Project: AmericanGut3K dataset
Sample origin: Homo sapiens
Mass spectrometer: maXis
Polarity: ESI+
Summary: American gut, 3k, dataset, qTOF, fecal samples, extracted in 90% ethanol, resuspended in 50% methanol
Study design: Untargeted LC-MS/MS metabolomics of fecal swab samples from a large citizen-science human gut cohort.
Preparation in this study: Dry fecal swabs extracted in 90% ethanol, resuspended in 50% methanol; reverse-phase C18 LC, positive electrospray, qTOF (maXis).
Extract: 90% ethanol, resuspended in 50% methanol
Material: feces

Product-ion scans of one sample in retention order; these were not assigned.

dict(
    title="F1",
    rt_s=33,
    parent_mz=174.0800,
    peak_mz=[84.9562, 86.0615, 104.0707, 112.1124, 115.0880, 126.9477, 129.0542, 129.1068, 144.0881, 150.0132, 163.0211, 171.0490, 174.0822],
    y=[6, 10, 5, 5, 6, 8, 7, 11, 5, 5, 5, 5, 100]
)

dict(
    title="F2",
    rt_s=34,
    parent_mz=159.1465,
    peak_mz=[86.0623, 86.0955, 100.0751, 103.1220, 106.9950, 113.9626, 115.0329, 116.9766, 128.9534, 131.0195, 135.9468, 142.1212, 153.9592, 159.1492],
    y=[4, 33, 4, 5, 8, 4, 5, 10, 4, 5, 5, 20, 10, 100]
)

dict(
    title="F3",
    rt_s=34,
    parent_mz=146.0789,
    peak_mz=[84.9601, 85.9775, 86.0597, 87.0638, 101.0188, 101.0581, 104.0703, 113.0190, 121.9586, 127.0282, 128.0722, 128.1104, 129.0782, 146.0791],
    y=[5, 4, 100, 5, 4, 6, 4, 6, 6, 7, 42, 14, 5, 23]
)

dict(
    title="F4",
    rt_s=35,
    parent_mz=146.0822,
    peak_mz=[83.0525, 86.0591, 87.0602, 91.0519, 99.0037, 107.0677, 118.0676, 128.0698, 129.0735, 146.0809],
    y=[10, 100, 7, 7, 5, 6, 5, 32, 8, 24]
)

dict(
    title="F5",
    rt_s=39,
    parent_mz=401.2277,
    peak_mz=[101.0611, 152.0555, 173.0739, 184.9491, 192.0595, 205.1449, 251.1373, 252.1212, 252.1462, 258.2491, 270.0801, 304.0751, 361.0882, 399.1560],
    y=[10, 8, 8, 7, 11, 9, 100, 9, 11, 7, 7, 10, 7, 9]
)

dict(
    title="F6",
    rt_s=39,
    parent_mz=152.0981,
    peak_mz=[81.0685, 89.0593, 90.0631, 104.0086, 107.0122, 107.0673, 108.0744, 112.0082, 116.0009, 128.9992, 133.0851, 135.0291, 141.0267, 152.0973],
    y=[5, 100, 7, 6, 7, 13, 7, 5, 8, 13, 5, 5, 7, 17]
)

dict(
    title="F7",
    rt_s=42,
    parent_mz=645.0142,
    peak_mz=[215.9630, 306.9104, 330.1356, 412.9633, 423.1474, 474.9647, 478.9732, 519.8691, 524.2000, 539.1969, 578.0667, 622.0292, 643.2419, 645.0140],
    y=[13, 12, 22, 18, 16, 19, 13, 17, 16, 17, 14, 17, 60, 100]
)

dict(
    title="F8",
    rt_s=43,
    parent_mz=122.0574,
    peak_mz=[82.0300, 96.0662, 99.9465, 103.0726, 122.0562],
    y=[8, 8, 5, 11, 100]
)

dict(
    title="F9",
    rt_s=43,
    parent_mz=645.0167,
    peak_mz=[185.9996, 211.0126, 221.0183, 388.9822, 408.8949, 410.9306, 421.1381, 423.1495, 447.1391, 466.5366, 467.9542, 512.0329, 578.4988, 643.2429],
    y=[30, 30, 24, 37, 33, 35, 26, 41, 36, 48, 34, 29, 27, 100]
)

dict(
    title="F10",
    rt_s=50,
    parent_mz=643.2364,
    peak_mz=[196.9375, 210.0489, 254.8413, 264.0226, 358.0645, 367.8574, 419.6554, 423.1465, 434.1515, 437.0592, 543.0272, 561.5620, 625.7531, 643.2427],
    y=[12, 39, 20, 13, 13, 16, 20, 22, 15, 14, 17, 16, 12, 100]
)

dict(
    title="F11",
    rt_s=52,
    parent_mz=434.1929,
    peak_mz=[169.0937, 175.0896, 198.1606, 201.0692, 211.9639, 218.9346, 264.1138, 273.1561, 283.1417, 289.1664, 297.9960, 306.1148, 349.1508, 434.1908],
    y=[17, 8, 19, 11, 9, 8, 7, 9, 9, 16, 9, 11, 9, 100]
)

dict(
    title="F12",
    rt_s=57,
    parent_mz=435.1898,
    peak_mz=[131.0003, 136.9351, 177.1408, 178.9997, 203.0926, 272.1509, 284.9769, 304.1096, 323.0997, 340.1537, 347.1650, 360.1544, 392.1758, 435.1913],
    y=[25, 23, 22, 19, 19, 24, 28, 20, 21, 19, 28, 22, 21, 100]
)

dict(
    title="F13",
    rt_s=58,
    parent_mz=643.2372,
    peak_mz=[85.0295, 148.9730, 186.0092, 280.9528, 323.1032, 363.1263, 411.1426, 412.1362, 423.1408, 463.1780, 475.6667, 529.0461, 622.0436, 643.2415],
    y=[9, 12, 13, 8, 7, 11, 8, 9, 13, 9, 12, 7, 7, 100]
)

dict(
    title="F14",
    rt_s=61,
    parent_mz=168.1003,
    peak_mz=[84.9597, 85.9614, 89.0577, 112.0861, 121.0834, 125.9861, 141.0236, 143.9989, 150.0762, 151.0948, 152.1016, 162.0048, 168.0976],
    y=[29, 4, 5, 5, 3, 15, 3, 14, 5, 17, 6, 4, 100]
)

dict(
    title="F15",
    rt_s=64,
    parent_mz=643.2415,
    peak_mz=[135.0055, 154.9979, 246.0587, 291.0932, 319.9130, 327.0355, 330.1083, 361.9426, 424.1569, 463.1784, 465.1739, 481.1828, 569.2593, 643.2413],
    y=[9, 7, 7, 12, 7, 10, 9, 6, 9, 10, 6, 8, 7, 100]
)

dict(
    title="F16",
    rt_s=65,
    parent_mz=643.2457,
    peak_mz=[125.9909, 245.0615, 289.0666, 407.1045, 423.1425, 481.1717, 500.1505, 527.9843, 540.9297, 548.0483, 602.0078, 602.8719, 627.3763, 643.2435],
    y=[5, 7, 6, 6, 9, 5, 5, 6, 6, 5, 9, 6, 6, 100]
)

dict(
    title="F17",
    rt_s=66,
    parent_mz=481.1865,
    peak_mz=[138.0497, 242.1003, 276.0825, 277.0972, 292.9586, 363.2340, 381.8784, 401.9044, 404.2678, 421.1667, 441.9214, 463.1788, 479.1756, 481.1900],
    y=[9, 15, 9, 8, 10, 9, 9, 9, 10, 12, 10, 9, 17, 100]
)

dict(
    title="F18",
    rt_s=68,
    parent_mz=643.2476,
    peak_mz=[108.0514, 157.0243, 238.9392, 262.9805, 353.0209, 423.1488, 424.1458, 445.0352, 473.1281, 542.5231, 583.2204, 625.2592, 641.2384, 643.2427],
    y=[13, 9, 9, 8, 6, 6, 6, 6, 6, 13, 10, 10, 10, 100]
)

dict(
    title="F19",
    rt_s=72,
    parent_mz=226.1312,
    peak_mz=[77.0646, 89.0595, 96.0813, 103.0400, 103.0794, 121.0448, 145.9325, 163.0947, 167.8578, 184.9463, 185.9249, 191.0898, 202.0145, 209.0979],
    y=[12, 7, 9, 22, 9, 9, 9, 45, 8, 9, 8, 39, 10, 100]
)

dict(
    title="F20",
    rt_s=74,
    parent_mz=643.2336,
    peak_mz=[259.9752, 330.1038, 340.0913, 343.8567, 385.8980, 421.1767, 463.1764, 508.9377, 552.1766, 564.9268, 567.0698, 625.2301, 641.0171, 643.2427],
    y=[7, 11, 6, 6, 6, 5, 10, 6, 5, 5, 6, 10, 9, 100]
)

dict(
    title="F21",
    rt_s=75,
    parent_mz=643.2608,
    peak_mz=[261.0858, 290.0285, 330.1030, 372.8752, 382.4582, 463.1808, 512.8248, 538.0226, 541.4624, 582.0334, 583.2286, 584.2524, 598.1536, 599.0986],
    y=[45, 37, 100, 34, 57, 88, 63, 42, 57, 40, 37, 57, 43, 48]
)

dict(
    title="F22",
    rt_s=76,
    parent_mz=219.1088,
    peak_mz=[86.0956, 90.0568, 168.0012, 175.1091, 176.9327, 177.0338, 178.9536, 191.0556, 194.9456, 200.1002, 202.1057, 215.1243, 217.1046, 219.1105],
    y=[12, 32, 10, 10, 11, 8, 14, 11, 12, 13, 33, 8, 100, 66]
)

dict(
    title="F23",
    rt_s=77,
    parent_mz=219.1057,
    peak_mz=[87.0109, 90.0534, 98.0208, 106.0647, 136.9304, 163.0460, 177.1298, 177.1583, 194.9430, 200.9971, 202.1107, 206.0391, 217.1028, 219.1091],
    y=[12, 19, 23, 19, 13, 26, 15, 12, 12, 27, 16, 23, 100, 64]
)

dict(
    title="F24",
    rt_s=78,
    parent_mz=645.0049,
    peak_mz=[189.1245, 226.9131, 275.0164, 371.9555, 386.0125, 404.0805, 435.0665, 517.6965, 523.2024, 555.0613, 610.4174, 641.2203, 643.1765, 643.2407],
    y=[7, 10, 5, 7, 6, 5, 5, 5, 5, 5, 7, 5, 12, 100]
)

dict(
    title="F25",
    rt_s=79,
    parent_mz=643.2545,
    peak_mz=[191.8996, 217.0950, 240.0775, 286.8784, 300.8493, 330.1160, 400.9944, 411.9541, 443.2129, 463.1764, 478.4351, 561.8378, 583.2277, 622.7451],
    y=[53, 57, 87, 62, 79, 60, 68, 64, 100, 70, 53, 62, 98, 70]
)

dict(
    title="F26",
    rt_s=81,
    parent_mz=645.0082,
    peak_mz=[80.9414, 148.9866, 185.0435, 280.1540, 394.8607, 424.1449, 484.0875, 523.2101, 524.1486, 560.6101, 571.1967, 575.8458, 623.0321, 643.2386],
    y=[5, 8, 6, 8, 5, 6, 7, 5, 6, 6, 9, 6, 8, 100]
)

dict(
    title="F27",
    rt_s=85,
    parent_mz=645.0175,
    peak_mz=[169.0503, 218.8676, 232.0868, 292.0273, 326.9821, 330.1001, 423.1269, 441.1863, 523.2028, 536.1320, 546.9238, 641.4988, 643.2454, 645.0125],
    y=[4, 3, 5, 4, 4, 3, 4, 5, 7, 5, 4, 5, 100, 15]
)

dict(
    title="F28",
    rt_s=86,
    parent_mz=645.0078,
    peak_mz=[217.0998, 269.9795, 301.0905, 323.0917, 329.9602, 342.9820, 366.9312, 405.1177, 463.1441, 508.0644, 552.7849, 576.1387, 643.2451, 645.0161],
    y=[6, 5, 4, 5, 5, 6, 4, 6, 7, 7, 6, 6, 100, 23]
)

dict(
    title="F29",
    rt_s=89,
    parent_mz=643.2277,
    peak_mz=[173.0826, 243.0773, 330.1080, 361.2526, 394.0783, 451.8138, 463.1715, 501.3047, 526.0857, 558.9348, 578.1169, 579.9506, 588.8279, 625.2267],
    y=[69, 62, 62, 62, 67, 62, 64, 64, 87, 77, 72, 79, 100, 100]
)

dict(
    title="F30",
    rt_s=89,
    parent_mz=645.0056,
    peak_mz=[291.9738, 342.2560, 345.8970, 423.1439, 454.9586, 498.8637, 512.9911, 523.1960, 567.0455, 589.9245, 593.1918, 622.0304, 643.2385, 645.0123],
    y=[6, 7, 5, 7, 5, 5, 9, 6, 6, 5, 7, 8, 100, 15]
)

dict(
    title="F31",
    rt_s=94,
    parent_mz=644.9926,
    peak_mz=[286.9543, 297.0831, 314.1302, 317.2127, 345.9863, 387.3689, 390.9086, 393.1319, 418.4361, 433.1668, 465.8600, 528.1818, 642.2606, 643.2389],
    y=[5, 7, 4, 5, 5, 6, 4, 4, 6, 4, 4, 6, 7, 100]
)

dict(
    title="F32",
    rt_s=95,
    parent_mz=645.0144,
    peak_mz=[84.0588, 223.0349, 261.0906, 269.9376, 280.0219, 399.9031, 423.8620, 425.1317, 482.7982, 538.9405, 598.5775, 643.0978, 643.2460, 645.0162],
    y=[6, 8, 7, 6, 6, 8, 6, 8, 8, 7, 7, 7, 100, 27]
)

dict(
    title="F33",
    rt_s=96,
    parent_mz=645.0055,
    peak_mz=[131.9462, 162.0158, 203.0504, 320.9667, 377.0627, 464.8045, 470.8776, 473.9852, 477.0140, 550.9682, 583.2215, 626.2731, 643.2422, 645.0082],
    y=[9, 8, 7, 8, 11, 8, 7, 8, 8, 10, 12, 9, 100, 43]
)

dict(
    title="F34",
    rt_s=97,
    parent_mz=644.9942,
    peak_mz=[80.9495, 84.0245, 113.0807, 163.0158, 298.1147, 338.8406, 362.0322, 435.9781, 447.0402, 462.8723, 482.7550, 546.9119, 629.7091, 643.2417],
    y=[11, 11, 9, 12, 13, 9, 11, 10, 12, 9, 11, 9, 9, 100]
)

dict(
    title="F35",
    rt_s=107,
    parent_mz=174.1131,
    peak_mz=[100.0741, 114.9488, 132.9791, 174.1122],
    y=[100, 4, 8, 16]
)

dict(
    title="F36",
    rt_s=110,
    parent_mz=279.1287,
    peak_mz=[116.0712, 119.0479, 130.9960, 136.0764, 137.0195, 137.0743, 147.0454, 154.0637, 166.0899, 200.0617, 221.0945, 246.0406, 259.1163, 277.1237],
    y=[77, 21, 9, 100, 10, 9, 10, 12, 15, 16, 18, 9, 12, 17]
)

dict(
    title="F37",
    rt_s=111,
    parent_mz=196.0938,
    peak_mz=[89.0603, 93.0672, 133.0862, 137.0603, 140.0445, 153.1059, 158.0598, 166.0263, 168.1787, 177.0549, 196.0940],
    y=[7, 5, 8, 6, 32, 4, 4, 7, 7, 6, 100]
)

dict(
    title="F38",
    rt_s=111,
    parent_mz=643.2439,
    peak_mz=[146.0282, 188.0695, 229.0304, 236.1805, 280.9223, 333.8549, 429.0275, 463.1692, 464.1742, 520.9042, 546.2311, 546.7443, 619.9742, 643.2458],
    y=[9, 9, 8, 12, 9, 9, 11, 13, 19, 13, 11, 9, 11, 100]
)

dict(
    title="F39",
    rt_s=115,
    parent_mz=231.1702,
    peak_mz=[86.0972, 87.1018, 117.0752, 132.1000, 146.9393, 162.0949, 172.0831, 179.0118, 184.0790, 184.2097, 185.1577, 209.0710, 229.1507, 231.1682],
    y=[15, 5, 5, 8, 5, 5, 4, 5, 4, 4, 9, 5, 5, 100]
)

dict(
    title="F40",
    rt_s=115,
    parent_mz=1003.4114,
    peak_mz=[97.0267, 113.0612, 143.0709, 145.0524, 185.0818, 203.0951, 204.0968, 221.1011, 383.1609, 405.1631, 441.1930, 603.2593, 625.5953, 895.2916],
    y=[38, 12, 66, 10, 15, 76, 24, 100, 56, 10, 31, 14, 13, 11]
)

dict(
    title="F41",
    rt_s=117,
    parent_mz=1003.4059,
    peak_mz=[85.0306, 143.0685, 145.0494, 185.0810, 203.0901, 221.1025, 222.1016, 279.1456, 325.1099, 383.1584, 384.1547, 441.1973, 442.1917, 603.2557],
    y=[20, 53, 23, 20, 26, 100, 15, 21, 15, 66, 11, 29, 10, 14]
)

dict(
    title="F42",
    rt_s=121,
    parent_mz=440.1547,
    peak_mz=[185.0788, 200.0068, 205.0422, 231.0610, 312.0770, 329.1235, 330.0912, 339.2309, 350.1238, 361.1681, 411.1566, 415.2462, 431.0680, 437.1930],
    y=[38, 39, 37, 38, 55, 46, 43, 36, 43, 38, 100, 40, 43, 43]
)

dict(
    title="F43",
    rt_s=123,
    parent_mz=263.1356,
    peak_mz=[86.0961, 261.1309, 263.1358],
    y=[2, 100, 33]
)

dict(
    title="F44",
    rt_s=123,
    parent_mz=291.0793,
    peak_mz=[115.0066, 167.9887, 172.0639, 189.1197, 207.0572, 222.0189, 222.8988, 233.0645, 247.0825, 248.0446, 249.0444, 250.9644, 289.0879, 291.0819],
    y=[8, 8, 9, 9, 12, 9, 8, 8, 9, 12, 12, 9, 93, 100]
)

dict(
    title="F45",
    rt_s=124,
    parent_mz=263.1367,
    peak_mz=[261.1300, 263.1363],
    y=[100, 35]
)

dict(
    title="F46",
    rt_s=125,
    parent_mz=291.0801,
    peak_mz=[115.0070, 131.0476, 158.9673, 159.0811, 177.0472, 202.1259, 211.0353, 221.0641, 231.0820, 247.0814, 248.0371, 251.0826, 289.0906, 291.0819],
    y=[5, 4, 5, 7, 8, 4, 9, 8, 11, 5, 7, 5, 100, 62]
)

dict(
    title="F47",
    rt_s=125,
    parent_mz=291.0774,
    peak_mz=[86.0970, 129.0532, 130.0858, 143.1193, 175.0193, 177.0504, 179.0753, 199.0846, 210.1854, 229.1353, 246.0906, 275.8401, 289.0891, 291.0782],
    y=[7, 8, 9, 16, 7, 6, 8, 11, 8, 10, 9, 9, 100, 76]
)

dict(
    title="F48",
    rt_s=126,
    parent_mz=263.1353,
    peak_mz=[86.0938, 87.0452, 99.0914, 117.0745, 144.0795, 169.0825, 190.1090, 192.0691, 192.8871, 203.0935, 233.0872, 246.2803, 261.1315, 263.1369],
    y=[3, 2, 3, 3, 5, 3, 2, 2, 2, 2, 2, 4, 100, 30]
)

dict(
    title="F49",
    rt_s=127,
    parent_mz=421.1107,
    peak_mz=[115.0481, 217.0948, 274.8170, 283.1088, 297.1159, 311.0444, 328.9287, 347.1683, 356.9632, 377.0607, 380.0157, 401.1403, 419.2014, 421.1138],
    y=[8, 7, 7, 7, 12, 7, 10, 11, 7, 8, 9, 7, 8, 100]
)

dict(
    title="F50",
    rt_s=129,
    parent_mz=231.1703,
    peak_mz=[96.0456, 113.0945, 116.0708, 117.0756, 132.1013, 155.0389, 157.9715, 164.0688, 165.0504, 168.0698, 171.0794, 176.0941, 212.0881, 231.1684],
    y=[7, 5, 15, 14, 26, 7, 6, 5, 8, 5, 6, 7, 7, 100]
)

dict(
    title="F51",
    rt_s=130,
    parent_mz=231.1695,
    peak_mz=[86.0961, 95.0113, 112.0672, 117.0764, 118.0757, 132.1022, 145.0133, 149.9384, 172.0335, 184.0745, 184.0986, 194.1157, 215.1940, 231.1697],
    y=[9, 11, 10, 10, 12, 23, 13, 12, 9, 11, 10, 10, 10, 100]
)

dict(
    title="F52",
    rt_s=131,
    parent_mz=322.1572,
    peak_mz=[75.0562, 120.0962, 136.0752, 164.0717, 165.0746, 181.0976, 182.0821, 183.0821, 286.1356, 299.0411, 303.1434, 304.1469, 320.1374, 322.1551],
    y=[3, 2, 3, 25, 3, 4, 18, 6, 3, 4, 100, 7, 3, 26]
)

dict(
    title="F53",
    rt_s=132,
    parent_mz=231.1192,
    peak_mz=[86.0958, 146.1001, 154.9690, 176.0028, 180.0465, 184.1680, 186.0062, 186.1069, 192.9043, 199.0659, 208.0089, 212.1351, 213.0758, 231.1212],
    y=[8, 9, 7, 6, 8, 5, 9, 7, 8, 9, 9, 5, 8, 100]
)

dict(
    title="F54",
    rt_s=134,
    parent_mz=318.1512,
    peak_mz=[87.0417, 133.0752, 188.0709, 196.0770, 214.1102, 216.1160, 261.1391, 263.1471, 264.1540, 271.1403, 302.1155, 303.1408, 316.2027, 318.1528],
    y=[13, 10, 11, 12, 12, 12, 10, 40, 12, 10, 11, 15, 11, 100]
)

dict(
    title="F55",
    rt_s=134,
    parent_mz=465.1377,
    peak_mz=[116.0408, 212.1390, 239.0844, 283.1150, 283.1724, 291.6777, 305.1616, 306.1630, 348.1585, 354.8492, 371.1440, 459.7417, 462.1759, 465.1391],
    y=[3, 2, 5, 3, 4, 3, 7, 6, 3, 3, 2, 3, 3, 100]
)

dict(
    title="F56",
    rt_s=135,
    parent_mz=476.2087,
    peak_mz=[127.0477, 159.1147, 168.0669, 194.1197, 236.1011, 245.0481, 317.0508, 351.0555, 358.1833, 379.1563, 379.2245, 415.1047, 432.2354, 476.2110],
    y=[7, 7, 7, 7, 7, 7, 10, 7, 8, 18, 9, 12, 7, 100]
)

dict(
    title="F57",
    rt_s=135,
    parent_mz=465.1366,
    peak_mz=[89.0608, 120.0762, 195.0561, 203.1367, 279.1720, 283.1158, 287.1462, 305.1578, 383.1304, 406.0463, 411.0539, 420.0893, 445.1684, 465.1367],
    y=[2, 3, 2, 3, 2, 3, 3, 4, 3, 3, 2, 3, 3, 100]
)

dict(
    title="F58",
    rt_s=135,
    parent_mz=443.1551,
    peak_mz=[201.0506, 251.0794, 295.1534, 315.0695, 321.1880, 337.0863, 349.1827, 350.1889, 352.1767, 361.1471, 379.1895, 389.0187, 440.6702, 443.1540],
    y=[8, 12, 8, 7, 7, 11, 77, 23, 11, 7, 8, 7, 9, 100]
)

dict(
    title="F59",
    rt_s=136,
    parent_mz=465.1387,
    peak_mz=[143.0687, 149.1075, 153.0502, 173.0780, 209.0952, 227.9087, 243.1104, 253.0983, 283.1202, 305.0768, 305.1323, 371.1751, 421.0553, 465.1337],
    y=[7, 8, 7, 8, 13, 6, 12, 7, 8, 6, 9, 6, 10, 100]
)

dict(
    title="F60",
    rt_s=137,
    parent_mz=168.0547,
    peak_mz=[84.9584, 91.0190, 113.0373, 117.0396, 124.0302, 126.0307, 139.0537, 149.9634, 151.1027, 155.0488, 158.0213, 160.9951, 163.0264, 168.0544],
    y=[7, 4, 4, 23, 5, 5, 24, 6, 6, 5, 5, 5, 5, 100]
)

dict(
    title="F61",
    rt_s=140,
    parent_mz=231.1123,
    peak_mz=[75.0448, 124.0892, 130.0639, 158.0966, 159.1001, 167.0724, 168.0784, 169.0818, 188.0749, 188.1239, 196.0752, 207.1168, 214.0837, 231.1104],
    y=[4, 4, 12, 100, 10, 12, 14, 4, 13, 5, 4, 4, 33, 54]
)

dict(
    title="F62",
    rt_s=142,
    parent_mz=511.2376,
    peak_mz=[168.0333, 168.0760, 215.0867, 251.9964, 258.0134, 272.1007, 349.1963, 360.3000, 395.0857, 411.2327, 427.1205, 485.1242, 509.1613, 511.2339],
    y=[3, 4, 5, 4, 3, 4, 10, 4, 4, 4, 4, 4, 75, 100]
)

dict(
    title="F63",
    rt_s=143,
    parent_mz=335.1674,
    peak_mz=[98.0726, 123.1197, 129.0792, 132.0756, 189.0723, 203.0618, 205.0502, 226.1377, 261.0932, 303.1403, 304.1376, 319.1298, 333.1209, 335.1659],
    y=[4, 5, 4, 5, 4, 5, 6, 5, 4, 13, 6, 5, 15, 100]
)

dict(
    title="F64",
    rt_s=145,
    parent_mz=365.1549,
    peak_mz=[85.0639, 95.0880, 118.0827, 148.0415, 189.9993, 229.0738, 245.0870, 275.1137, 299.0653, 325.0225, 347.1572, 363.1193, 363.1624, 365.1558],
    y=[4, 4, 6, 3, 4, 4, 5, 4, 4, 4, 4, 7, 35, 100]
)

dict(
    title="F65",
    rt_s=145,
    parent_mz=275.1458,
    peak_mz=[99.0639, 134.0758, 148.9513, 155.9776, 161.0557, 166.0143, 176.9814, 202.0863, 237.1673, 241.0849, 246.1051, 256.1218, 265.1465, 275.1447],
    y=[9, 6, 7, 8, 6, 9, 8, 9, 10, 8, 8, 7, 11, 100]
)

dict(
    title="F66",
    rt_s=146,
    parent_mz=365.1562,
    peak_mz=[100.0787, 143.9896, 166.0893, 167.0273, 189.0428, 233.0665, 241.0215, 259.0892, 305.1568, 306.1607, 322.0636, 341.2321, 363.1611, 365.1566],
    y=[1, 1, 1, 1, 1, 1, 1, 1, 7, 1, 1, 1, 41, 100]
)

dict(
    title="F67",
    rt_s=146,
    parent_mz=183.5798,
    peak_mz=[97.9694, 100.9916, 104.0314, 113.0382, 117.0415, 119.0017, 126.0449, 135.0441, 139.0523, 145.0182, 148.0554, 161.0652, 163.0279, 177.0391],
    y=[5, 4, 7, 5, 4, 5, 9, 5, 49, 21, 4, 100, 10, 4]
)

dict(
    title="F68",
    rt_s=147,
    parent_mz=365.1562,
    peak_mz=[305.1570, 363.1618, 365.1573],
    y=[13, 100, 20]
)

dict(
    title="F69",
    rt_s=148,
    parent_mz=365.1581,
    peak_mz=[305.1569, 363.1619, 365.1613],
    y=[12, 100, 9]
)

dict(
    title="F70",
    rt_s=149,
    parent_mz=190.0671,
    peak_mz=[126.0285, 131.9601, 137.0357, 139.0531, 145.0169, 147.0367, 148.0569, 152.0601, 157.0186, 161.0650, 168.0557, 177.0109, 178.9989, 190.0671],
    y=[5, 4, 4, 27, 4, 4, 7, 7, 4, 24, 8, 4, 4, 100]
)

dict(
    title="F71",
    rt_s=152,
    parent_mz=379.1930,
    peak_mz=[86.0978, 199.0384, 201.1248, 239.1437, 272.1196, 290.9901, 319.1424, 331.1918, 347.1720, 360.1053, 377.0537, 377.0995, 377.1412, 379.1948],
    y=[3, 3, 3, 3, 3, 3, 4, 3, 4, 3, 3, 5, 20, 100]
)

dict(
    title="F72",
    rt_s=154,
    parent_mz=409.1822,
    peak_mz=[207.0549, 215.0631, 232.1022, 233.0654, 251.0779, 279.1015, 285.1210, 343.1375, 349.1822, 350.1909, 368.3238, 406.1805, 407.1868, 409.1834],
    y=[1, 1, 1, 1, 2, 1, 1, 1, 2, 2, 1, 1, 29, 100]
)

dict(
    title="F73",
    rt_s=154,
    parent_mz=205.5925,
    peak_mz=[90.8845, 91.9620, 126.0415, 139.0505, 145.0160, 161.0655, 162.0667, 163.0302, 181.0481, 183.0788, 184.0830, 185.1215, 188.9287, 189.0413],
    y=[5, 5, 8, 26, 19, 48, 3, 10, 5, 100, 4, 3, 5, 26]
)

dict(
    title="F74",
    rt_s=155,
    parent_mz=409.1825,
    peak_mz=[349.1821, 350.1857, 407.1884, 409.1842],
    y=[11, 2, 100, 32]
)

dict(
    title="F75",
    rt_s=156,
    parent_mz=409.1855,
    peak_mz=[349.1815, 407.1884, 409.1880],
    y=[10, 100, 8]
)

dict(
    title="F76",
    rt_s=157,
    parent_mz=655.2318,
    peak_mz=[87.0437, 89.0613, 103.0371, 133.0868, 156.0139, 177.1100, 235.1206, 271.0305, 297.1531, 367.1910, 368.2042, 385.1243, 385.2061, 386.2093],
    y=[8, 4, 9, 16, 19, 8, 5, 22, 3, 5, 3, 3, 100, 18]
)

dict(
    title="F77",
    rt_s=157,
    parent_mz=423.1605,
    peak_mz=[121.0699, 121.1052, 156.0100, 180.0638, 213.1192, 305.1610, 321.1219, 343.1111, 360.0985, 363.1616, 364.1652, 365.1460, 421.1671, 423.1592],
    y=[2, 2, 3, 2, 3, 5, 5, 3, 2, 25, 5, 5, 100, 83]
)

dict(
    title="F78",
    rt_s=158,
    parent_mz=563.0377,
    peak_mz=[135.0273, 169.0651, 253.1143, 271.0424, 293.0141, 293.0996, 294.0195, 295.0118, 311.0178, 481.1074, 481.2634, 482.2592, 549.2517, 561.2308],
    y=[3, 3, 3, 3, 100, 15, 5, 9, 3, 3, 41, 12, 3, 4]
)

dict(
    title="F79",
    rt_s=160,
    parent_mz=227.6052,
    peak_mz=[139.0500, 145.0168, 148.0555, 152.0542, 161.0650, 163.0248, 183.0786, 189.0412, 196.0847, 205.0912, 207.0524, 208.0932, 209.1176, 225.0616],
    y=[6, 32, 7, 5, 55, 16, 35, 32, 8, 100, 49, 5, 5, 11]
)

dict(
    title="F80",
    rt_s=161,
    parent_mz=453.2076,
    peak_mz=[393.2080, 451.2153, 453.2085],
    y=[4, 44, 100]
)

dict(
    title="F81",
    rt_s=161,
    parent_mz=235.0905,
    peak_mz=[138.0340, 139.0318, 146.0398, 147.0384, 159.0504, 160.0442, 168.1393, 179.0034, 182.0570, 183.0797, 204.0856, 205.0146, 213.0913, 235.0909],
    y=[25, 7, 7, 37, 8, 43, 7, 8, 12, 15, 20, 13, 9, 100]
)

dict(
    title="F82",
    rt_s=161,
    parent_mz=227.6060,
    peak_mz=[100.9913, 139.0503, 145.0161, 161.0654, 163.0279, 174.0708, 180.1021, 181.0361, 183.0783, 187.0295, 189.0421, 205.0907, 207.0540, 208.0958],
    y=[10, 13, 22, 40, 15, 9, 10, 10, 62, 13, 33, 100, 33, 9]
)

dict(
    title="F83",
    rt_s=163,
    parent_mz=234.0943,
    peak_mz=[117.0390, 138.0316, 147.0395, 156.1050, 157.1234, 158.9739, 161.0667, 183.0779, 189.0450, 196.0882, 205.0917, 207.0522, 212.0792, 234.0954],
    y=[5, 10, 5, 5, 5, 5, 20, 25, 12, 6, 11, 8, 6, 100]
)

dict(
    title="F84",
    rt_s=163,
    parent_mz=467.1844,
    peak_mz=[120.0972, 204.0154, 233.0721, 241.0407, 249.0406, 256.0453, 277.0969, 336.0962, 337.0915, 349.1799, 373.3878, 407.1837, 465.1935, 467.1855],
    y=[2, 3, 7, 3, 2, 2, 4, 3, 3, 3, 3, 7, 34, 100]
)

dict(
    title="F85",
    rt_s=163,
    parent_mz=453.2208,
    peak_mz=[393.2089, 451.2148],
    y=[11, 100]
)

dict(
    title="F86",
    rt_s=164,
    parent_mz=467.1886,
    peak_mz=[253.1462, 259.0906, 349.1852, 376.1017, 407.1870, 465.0875, 465.1929, 467.1889],
    y=[2, 4, 4, 2, 23, 3, 100, 72]
)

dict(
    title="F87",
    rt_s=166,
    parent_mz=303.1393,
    peak_mz=[86.0976, 143.1181, 144.1035, 171.1198, 187.0530, 237.9402, 245.1059, 249.0669, 273.1173, 293.1231, 301.0512, 301.1501, 301.1973, 303.1423],
    y=[7, 10, 9, 19, 10, 9, 7, 7, 8, 9, 8, 7, 9, 100]
)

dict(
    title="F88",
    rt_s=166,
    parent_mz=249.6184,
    peak_mz=[89.0602, 145.0185, 161.0647, 163.0274, 174.0723, 183.0782, 189.0437, 205.0912, 207.0546, 225.0643, 227.1061, 228.1058, 233.0702, 234.0713],
    y=[12, 27, 21, 18, 15, 34, 32, 42, 35, 8, 100, 8, 37, 9]
)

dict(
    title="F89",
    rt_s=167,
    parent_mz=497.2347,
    peak_mz=[437.2349, 495.2393, 497.2355],
    y=[7, 65, 100]
)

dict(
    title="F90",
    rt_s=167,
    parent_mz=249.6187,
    peak_mz=[117.0398, 145.0181, 161.0655, 163.0273, 174.0720, 183.0784, 189.0417, 190.0469, 196.0882, 205.0896, 207.0525, 225.0668, 227.1040, 233.0699],
    y=[7, 39, 23, 28, 17, 16, 50, 7, 21, 42, 32, 12, 100, 61]
)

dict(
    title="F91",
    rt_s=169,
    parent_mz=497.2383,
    peak_mz=[437.2359, 438.2393, 495.2412, 497.2390],
    y=[11, 2, 100, 12]
)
